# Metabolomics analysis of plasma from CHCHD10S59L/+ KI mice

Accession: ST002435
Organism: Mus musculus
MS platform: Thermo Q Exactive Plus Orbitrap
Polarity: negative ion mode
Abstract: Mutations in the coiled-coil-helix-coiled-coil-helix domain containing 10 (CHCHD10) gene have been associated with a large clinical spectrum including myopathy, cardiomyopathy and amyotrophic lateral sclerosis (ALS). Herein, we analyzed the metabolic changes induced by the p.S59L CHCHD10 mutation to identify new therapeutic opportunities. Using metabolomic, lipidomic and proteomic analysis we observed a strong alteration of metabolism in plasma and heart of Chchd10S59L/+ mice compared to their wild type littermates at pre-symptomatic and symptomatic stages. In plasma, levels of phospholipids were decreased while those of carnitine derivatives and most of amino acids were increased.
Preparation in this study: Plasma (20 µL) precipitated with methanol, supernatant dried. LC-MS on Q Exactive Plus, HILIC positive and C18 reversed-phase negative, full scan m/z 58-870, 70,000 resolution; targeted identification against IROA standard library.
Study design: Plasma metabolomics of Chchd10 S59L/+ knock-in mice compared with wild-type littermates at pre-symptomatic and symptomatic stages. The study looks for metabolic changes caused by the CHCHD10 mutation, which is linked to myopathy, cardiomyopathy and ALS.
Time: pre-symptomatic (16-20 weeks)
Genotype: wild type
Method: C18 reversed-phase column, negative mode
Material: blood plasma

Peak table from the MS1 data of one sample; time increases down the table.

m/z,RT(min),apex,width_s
328.904,12.62,4.2e5,135
279.128,12.62,2.7e5,20
431.244,12.62,1.7e5,3
100.932,12.64,1.6e5,51
372.072,12.64,1.2e5,9
192.928,12.64,5.5e5,166
311.185,12.67,2.7e5,3
339.216,12.67,1.9e5,3
304.084,12.68,2.9e5,12
315.255,12.68,3.7e5,4
394.976,12.68,1.5e5,5
512.269,12.69,1.1e5,4
267.197,12.69,1.1e5,6
146.960,12.71,6.0e5,5
311.223,12.71,5.2e5,5
100.925,12.72,2.8e5,10
330.900,12.72,2.0e5,55
257.213,12.72,1.1e5,5
229.181,12.73,2.1e5,16
321.205,12.73,3.7e5,3
146.960,12.74,5.7e5,2
146.923,12.74,1.6e5,14
240.929,12.74,1.1e5,57
337.200,12.74,1.6e5,2
389.193,12.74,1.3e5,3
315.057,12.75,6.6e5,3
464.879,12.75,1.8e5,47
317.054,12.76,3.9e5,3
319.228,12.76,3.6e5,3
262.912,12.77,1.2e5,11
430.929,12.77,1.2e5,16
255.197,12.78,3.3e5,4
339.216,12.78,2.1e5,3
407.203,12.78,1.2e5,2
373.177,12.78,2.4e5,4
323.185,12.78,1.2e5,3
375.174,12.78,1.1e5,3
232.915,12.79,1.6e5,145
308.917,12.79,1.2e5,17
146.960,12.79,5.9e5,3
305.189,12.79,3.7e5,3
100.932,12.79,1.7e5,9
311.202,12.80,1.7e5,3
445.260,12.81,1.6e5,3
407.242,12.82,1.7e5,3
390.875,12.82,1.3e5,14
385.260,12.82,6.9e5,3
368.890,12.82,1.7e5,71
512.300,12.82,1.3e5,6
471.333,12.82,1.3e5,4
146.960,12.83,5.9e5,6
114.933,12.83,6.5e5,15
97.930,12.84,1.3e5,64
300.903,12.84,1.4e5,125
132.981,12.85,1.6e5,104
281.143,12.86,4.2e5,13
315.254,12.86,1.6e5,7
538.316,12.86,1.4e5,8
99.005,12.86,1.1e5,7
114.989,12.87,2.1e5,13
297.186,12.87,5.2e5,2
365.231,12.87,2.3e5,6
433.219,12.87,1.2e5,5
314.234,12.88,1.8e5,4
283.228,12.88,2.8e5,8
431.203,12.88,1.3e5,8
115.932,12.89,1.8e5,2
110.975,12.89,1.7e5,67
363.216,12.90,3.0e5,7
285.244,12.90,6.2e5,3
299.096,12.90,3.0e5,3
100.932,12.90,1.6e5,5
533.091,12.90,1.3e5,2
329.129,12.90,1.3e5,2
465.104,12.90,1.1e5,3
319.228,12.91,1.7e5,3
264.128,12.91,2.8e5,8
271.228,12.92,5.4e5,4
339.216,12.93,1.2e5,3
269.213,12.93,6.2e5,3
337.200,12.94,1.8e5,2
279.164,12.95,2.3e5,24
185.118,12.95,1.7e5,16
97.930,12.95,1.5e5,14
400.279,12.95,1.2e5,3
269.086,12.96,1.3e5,10
421.258,12.96,1.1e5,3
399.276,12.97,4.8e5,3
385.260,12.99,3.1e5,3
355.197,12.99,2.6e5,21
407.243,12.99,1.1e5,3
421.189,12.99,7.6e5,25
557.164,12.99,1.5e5,21
114.933,12.99,6.6e5,7
146.960,13.00,6.9e5,7
489.176,13.00,2.8e5,23
115.907,13.00,1.9e5,2
112.972,13.00,1.3e5,2
321.148,13.01,1.8e5,12
442.895,13.01,1.5e5,33
146.923,13.01,1.3e5,11
104.953,13.01,2.7e5,76
117.924,13.02,3.5e5,106
161.947,13.03,1.2e5,17
114.933,13.03,6.7e5,5
274.886,13.04,1.6e5,28
422.192,13.05,1.6e5,23
644.852,13.06,2.0e5,66
284.224,13.07,3.5e5,3
674.291,13.07,1.2e5,9
325.200,13.07,2.7e5,3
166.924,13.07,1.9e5,224
606.304,13.07,2.2e5,7
258.216,13.07,2.1e5,3
491.266,13.07,2.0e5,2
335.221,13.09,7.9e5,3
403.208,13.09,2.7e5,3
471.196,13.09,1.4e5,3
297.244,13.11,7.6e5,7
421.282,13.11,1.5e5,3
436.878,13.12,1.4e5,12
323.154,13.12,1.3e5,12
396.892,13.13,4.7e5,114
279.128,13.13,1.8e5,9
298.247,13.13,1.4e5,5
100.932,13.13,2.0e5,14
609.377,13.13,1.1e5,9
102.956,13.14,7.0e5,234
632.319,13.15,1.6e5,5
385.260,13.15,1.1e5,4
114.933,13.16,7.2e5,8
146.923,13.16,1.1e5,4
421.258,13.17,4.1e5,3
337.200,13.17,3.9e5,2
489.245,13.17,1.7e5,3
298.239,13.17,1.2e5,3
405.187,13.17,1.4e5,3
565.335,13.18,2.1e5,7
243.197,13.19,3.8e5,24
100.932,13.19,2.0e5,2
367.247,13.19,2.0e5,10
398.887,13.19,1.8e5,29
283.228,13.19,1.4e5,7
112.972,13.19,1.1e5,5
415.271,13.20,1.4e5,4
447.910,13.23,1.2e5,57
365.232,13.23,1.1e5,4
333.221,13.23,6.9e5,7
413.292,13.23,5.7e5,4
465.215,13.23,3.8e5,22
508.877,13.23,3.4e5,97
401.208,13.23,2.2e5,3
146.997,13.23,2.1e5,35
323.107,13.23,1.8e5,43
435.274,13.23,1.4e5,4
288.937,13.23,1.4e5,43
476.279,13.23,1.4e5,3
526.316,13.23,1.3e5,7
146.922,13.23,1.2e5,5
532.868,13.23,1.1e5,11
100.932,13.24,2.1e5,3
342.171,13.25,5.8e5,3
398.230,13.25,5.8e5,25
545.276,13.25,5.8e5,3
786.845,13.25,1.5e5,19
249.150,13.25,1.3e5,3
443.350,13.25,3.5e5,3
114.989,13.25,2.1e5,14
295.228,13.25,2.0e5,4
475.268,13.25,1.1e5,4
533.202,13.26,1.3e5,18
193.090,13.26,1.8e5,11
321.175,13.26,1.2e5,18
246.887,13.27,1.9e5,93
401.255,13.27,1.7e5,3
97.930,13.28,1.7e5,13
257.176,13.28,1.1e5,4
358.261,13.28,2.2e5,3
325.170,13.30,1.6e5,10
146.923,13.30,1.1e5,2
351.204,13.31,2.2e5,3
209.085,13.32,1.8e5,7
313.112,13.32,1.2e5,3
132.942,13.32,3.0e5,41
100.932,13.32,2.4e5,5
145.050,13.32,5.7e5,5
146.922,13.32,1.1e5,3
235.020,13.34,1.2e5,4
443.302,13.34,1.2e5,5
588.332,13.34,4.1e5,6
114.989,13.34,1.9e5,5
99.005,13.34,1.3e5,3
115.952,13.35,1.1e5,4
309.244,13.35,1.6e5,3
415.271,13.36,5.7e5,3
505.280,13.36,1.2e5,2
504.310,13.36,1.2e5,6
483.259,13.36,1.1e5,3
700.307,13.36,4.8e5,7
612.332,13.36,2.2e5,6
